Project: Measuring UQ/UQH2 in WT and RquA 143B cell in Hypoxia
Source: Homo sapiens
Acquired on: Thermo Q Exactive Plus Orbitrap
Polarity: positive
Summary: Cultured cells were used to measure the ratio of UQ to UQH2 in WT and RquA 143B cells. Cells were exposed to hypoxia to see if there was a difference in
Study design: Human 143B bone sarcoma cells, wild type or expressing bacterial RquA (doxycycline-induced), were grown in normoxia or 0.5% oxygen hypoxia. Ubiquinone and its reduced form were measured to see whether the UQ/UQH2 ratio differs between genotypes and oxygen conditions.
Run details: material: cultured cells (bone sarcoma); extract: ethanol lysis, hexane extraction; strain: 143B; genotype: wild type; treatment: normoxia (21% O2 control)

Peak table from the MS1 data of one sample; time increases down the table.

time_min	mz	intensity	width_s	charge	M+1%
3.28	822.528	4.2e4	2	-	-
3.28	775.538	5.3e4	1	-	-
3.28	738.531	4.6e4	4	-	-
3.29	772.071	4.1e4	12	-	-
3.29	824.597	5.5e4	2	-	-
3.29	838.618	5.5e4	1	-	-
3.29	769.054	5.0e4	11	-	-
3.29	760.356	1.1e5	5	-	-
3.29	606.551	8.0e4	33	-	-
3.29	816.585	4.6e4	1	-	-
3.30	865.575	4.6e4	2	-	-
3.30	886.520	5.8e4	2	-	-
3.30	678.536	1.3e5	32	-	-
3.30	860.502	8.3e4	4	-	-
3.30	793.063	5.5e4	2	-	-
3.31	774.524	9.6e4	3	-	-
3.31	816.507	5.0e4	1	-	-
3.31	848.552	5.0e4	2	-	-
3.31	822.526	4.1e4	2	-	-
3.31	760.808	1.2e5	10	-	-
3.31	816.573	5.3e4	6	-	-
3.31	761.212	4.8e4	3	-	-
3.31	749.584	9.2e4	1	-	-
3.31	664.529	5.3e4	4	-	-
3.31	760.957	5.3e4	2	-	-
3.32	764.597	1.1e5	1	-	-
3.32	774.543	7.4e4	2	-	-
3.32	780.051	5.4e4	9	-	-
3.33	801.049	4.2e4	3	-	-
3.33	860.509	5.9e4	2	-	-
3.33	828.559	5.0e4	5	1	60
3.33	738.531	4.6e4	3	-	-
3.33	882.604	5.7e4	33	-	-
3.33	854.558	5.0e4	1	-	-
3.33	798.567	9.5e4	1	-	-
3.33	775.030	5.5e4	2	-	-
3.33	799.662	5.2e4	2	-	-
3.34	801.553	6.8e4	45	1	50
3.34	612.608	5.7e4	2	-	-
3.34	751.542	6.3e4	4	-	-
3.34	774.595	6.0e4	1	-	-
3.34	854.565	4.8e4	1	-	-
3.35	758.049	5.3e4	6	-	-
3.35	799.547	5.2e4	4	-	-
3.36	765.530	8.3e4	2	-	-
3.36	824.594	5.2e4	1	-	-
3.36	734.296	4.2e4	1	-	-
3.36	805.569	8.7e4	2	-	-
3.37	822.524	4.3e4	1	-	-
3.37	772.071	4.2e4	6	-	-
3.37	824.587	5.5e4	1	1	67
3.37	769.053	4.4e4	2	-	-
3.38	775.531	4.2e4	2	-	-
3.38	779.049	5.3e4	6	-	-
3.38	760.957	4.9e4	2	-	-
3.38	854.562	4.7e4	4	-	-
3.38	838.610	5.9e4	5	-	-
3.38	828.559	4.1e4	2	-	-
3.39	775.032	5.2e4	5	-	-
3.39	860.507	7.5e4	3	1	69
3.39	739.525	4.2e4	2	-	-
3.39	753.038	4.2e4	6	-	-
3.40	870.552	5.3e4	19	-	-
3.40	773.588	1.1e5	7	-	-
3.40	767.047	4.3e4	9	-	-
3.40	774.548	8.7e4	5	-	-
3.40	887.553	5.8e4	28	-	-
3.41	779.051	6.1e4	20	-	-
3.41	886.527	5.6e4	12	-	-
3.41	822.626	4.5e4	2	-	-
3.41	797.613	1.0e5	17	-	-
3.41	761.214	4.7e4	3	-	-
3.41	824.591	5.7e4	4	-	-
3.41	863.636	4.8e4	6	-	-
3.41	865.573	4.8e4	4	-	-
3.41	848.549	4.1e4	2	-	-
3.42	838.605	6.1e4	1	-	-
3.42	860.513	7.8e4	1	-	-
3.42	760.957	5.4e4	2	-	-
3.42	793.065	4.4e4	4	-	-
3.43	765.529	9.0e4	6	-	-
3.43	802.550	4.3e4	2	-	-
3.43	743.566	6.3e4	14	-	-
3.43	775.548	5.2e4	2	-	-
3.43	876.556	4.4e4	16	-	-
3.43	774.616	8.3e4	2	-	-
3.43	760.216	7.6e4	25	-	-
3.43	732.207	5.9e4	37	-	-
3.43	733.351	7.2e4	12	-	-
3.44	870.547	4.7e4	1	-	-
3.44	845.535	4.4e4	2	-	-
3.44	828.559	4.2e4	3	-	-
3.44	863.634	4.9e4	1	-	-
3.44	904.589	4.5e4	21	-	-
3.44	734.457	8.1e4	1	-	-
3.44	741.553	7.5e4	19	-	-
3.45	838.607	6.3e4	1	-	-
3.45	707.443	5.6e4	6	-	-
3.45	733.290	7.0e4	12	-	-
3.45	822.536	4.6e4	1	-	-
